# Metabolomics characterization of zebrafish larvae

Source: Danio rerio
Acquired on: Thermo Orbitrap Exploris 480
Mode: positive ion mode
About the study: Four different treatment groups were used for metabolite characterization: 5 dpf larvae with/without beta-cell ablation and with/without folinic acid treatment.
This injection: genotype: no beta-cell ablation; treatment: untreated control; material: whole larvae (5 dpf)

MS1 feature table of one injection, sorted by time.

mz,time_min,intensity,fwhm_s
273.990,2.74,1.3e5,3
609.401,2.74,1.2e5,5
210.185,2.74,1.2e5,8
496.421,2.74,1.2e5,6
391.342,2.74,1.2e5,7
376.233,2.74,1.1e5,5
229.191,2.74,1.1e5,5
444.316,2.74,1.1e5,4
824.539,2.74,1.1e5,20
385.003,2.74,1.1e5,3
227.164,2.74,9.7e4,9
235.133,2.74,9.6e4,13
690.515,2.74,9.6e4,14
216.044,2.74,9.2e4,3
663.454,2.74,9.1e4,12
358.133,2.74,8.9e4,3
587.388,2.74,8.9e4,5
619.742,2.74,8.8e4,3
265.180,2.74,8.5e4,4
448.244,2.74,8.5e4,4
401.217,2.74,8.5e4,3
277.143,2.74,7.9e4,5
346.132,2.74,7.3e4,7
545.385,2.74,6.8e4,14
417.336,2.74,6.5e4,4
297.170,2.74,6.4e4,11
193.143,2.75,6.6e5,5
285.200,2.75,1.9e5,7
284.207,2.75,1.6e5,5
186.112,2.75,1.3e5,5
274.165,2.75,1.1e5,12
300.290,2.75,7.5e4,4
117.102,2.75,7.1e4,11
290.069,2.75,6.6e4,5
320.207,2.75,6.5e4,3
327.174,2.75,6.4e4,3
808.547,2.76,3.4e5,10
297.036,2.76,1.9e5,4
210.170,2.76,1.9e5,6
218.139,2.76,1.7e5,4
653.427,2.76,1.6e5,5
121.966,2.76,1.4e5,14
805.550,2.76,1.4e5,11
201.112,2.76,1.2e5,5
796.512,2.76,1.2e5,5
303.180,2.76,1.2e5,4
148.039,2.76,1.0e5,13
256.191,2.76,1.0e5,3
156.138,2.76,8.8e4,4
492.325,2.76,7.8e4,5
364.142,2.76,6.5e4,8
179.143,2.76,6.4e4,3
259.154,2.77,6.5e5,4
294.191,2.77,2.9e5,4
215.128,2.77,2.6e5,4
174.149,2.77,2.5e5,4
277.165,2.77,2.5e5,4
294.155,2.77,2.0e5,5
307.071,2.77,1.5e5,3
338.218,2.77,1.4e5,3
313.085,2.77,1.4e5,3
850.518,2.77,1.2e5,5
532.312,2.77,7.8e4,3
649.094,2.77,7.6e4,5
277.128,2.77,6.8e4,5
862.517,2.78,3.9e5,5
472.281,2.78,2.4e5,5
416.156,2.78,2.0e5,5
342.249,2.78,1.8e5,5
556.254,2.78,1.7e5,6
281.196,2.78,1.5e5,5
305.153,2.78,1.3e5,4
219.113,2.78,1.3e5,5
426.270,2.78,1.1e5,3
596.127,2.78,1.1e5,4
724.455,2.78,1.1e5,5
422.239,2.78,9.3e4,4
382.244,2.78,8.9e4,3
678.778,2.78,8.7e4,5
215.175,2.78,8.4e4,6
298.222,2.78,8.3e4,4
470.296,2.78,8.2e4,3
123.964,2.78,7.1e4,12
159.113,2.79,3.9e5,8
233.915,2.79,3.5e5,10
750.471,2.79,2.6e5,6
260.149,2.79,2.2e5,7
225.112,2.79,2.0e5,5
463.129,2.79,1.8e5,3
348.127,2.79,1.6e5,3
93.062,2.79,1.4e5,14
722.439,2.79,1.3e5,5
313.075,2.79,1.1e5,13
208.133,2.79,1.1e5,3
333.145,2.79,1.1e5,3
176.070,2.79,1.0e5,3
366.137,2.79,9.5e4,4
514.322,2.79,8.9e4,3
190.090,2.79,7.7e4,6
693.455,2.79,7.7e4,4
213.149,2.79,7.6e4,8
189.123,2.79,7.1e4,4
374.211,2.79,6.7e4,3
302.171,2.80,4.2e5,5
366.202,2.80,3.9e5,4
309.052,2.80,3.0e5,4
222.070,2.80,2.8e5,4
675.440,2.80,2.3e5,6
741.480,2.80,2.2e5,5
719.467,2.80,2.1e5,5
565.139,2.80,1.8e5,5
245.059,2.80,1.8e5,3
697.454,2.80,1.8e5,6
247.111,2.80,1.6e5,3
820.476,2.80,1.5e5,3
552.294,2.80,1.3e5,3
756.481,2.80,1.2e5,3
428.312,2.80,1.2e5,4
363.220,2.80,1.0e5,4
281.086,2.80,9.3e4,6
306.191,2.80,7.9e4,8
243.123,2.80,7.8e4,5
320.190,2.80,7.0e4,3
876.537,2.82,2.6e5,6
296.170,2.82,1.5e5,4
448.190,2.82,1.2e5,3
707.795,2.82,9.5e4,3
430.300,2.82,9.1e4,3
834.490,2.82,7.8e4,3
761.302,2.82,7.8e4,3
228.159,2.82,6.7e4,5
620.364,2.82,6.7e4,3
813.684,2.83,6.4e5,3
315.174,2.83,5.0e5,4
815.699,2.83,4.6e5,3
887.564,2.83,4.5e5,15
536.253,2.83,4.5e5,3
547.194,2.83,3.4e5,3
239.103,2.83,2.5e5,6
245.138,2.83,2.2e5,3
288.218,2.83,2.1e5,4
752.486,2.83,2.0e5,4
272.259,2.83,1.8e5,3
205.159,2.83,1.7e5,5
466.410,2.83,1.6e5,14
653.547,2.83,1.4e5,20
337.143,2.83,1.3e5,9
397.110,2.83,1.2e5,3
398.275,2.83,1.2e5,3
780.482,2.83,1.2e5,3
248.095,2.83,9.9e4,5
432.223,2.83,9.3e4,3
447.183,2.83,9.0e4,3
297.081,2.83,8.2e4,10
230.139,2.83,7.7e4,15
604.538,2.83,7.1e4,10
216.159,2.84,7.0e5,3
270.191,2.84,6.7e5,4
287.196,2.84,5.4e5,3
378.358,2.84,5.1e5,15
361.331,2.84,4.4e5,14
200.164,2.84,4.2e5,3
705.589,2.84,3.9e5,4
313.148,2.84,3.9e5,3
298.101,2.84,3.9e5,4
209.138,2.84,3.5e5,5
422.384,2.84,3.4e5,14
235.913,2.84,3.3e5,12
580.148,2.84,3.3e5,3
324.138,2.84,3.1e5,3
286.102,2.84,3.1e5,5
759.638,2.84,2.5e5,3
333.173,2.84,2.2e5,6
288.181,2.84,2.0e5,4
801.684,2.84,1.9e5,3
226.165,2.84,1.8e5,3
268.089,2.84,1.7e5,4
204.123,2.84,1.6e5,3
763.494,2.84,1.6e5,4
358.111,2.84,1.5e5,5
405.357,2.84,1.3e5,9
316.112,2.84,1.3e5,3
207.102,2.84,1.3e5,3
476.149,2.84,1.3e5,3
716.450,2.84,1.3e5,3
785.507,2.84,1.3e5,4
356.132,2.84,1.2e5,3
734.499,2.84,1.2e5,3
665.583,2.84,1.2e5,3
812.544,2.84,1.2e5,15
807.519,2.84,1.1e5,3
263.149,2.84,1.1e5,3
648.424,2.84,1.0e5,5
674.439,2.84,1.0e5,5
71.031,2.84,9.9e4,3
172.097,2.84,9.1e4,3
310.310,2.84,8.9e4,5
660.424,2.84,8.4e4,3
436.399,2.84,7.6e4,10
829.532,2.84,7.4e4,3
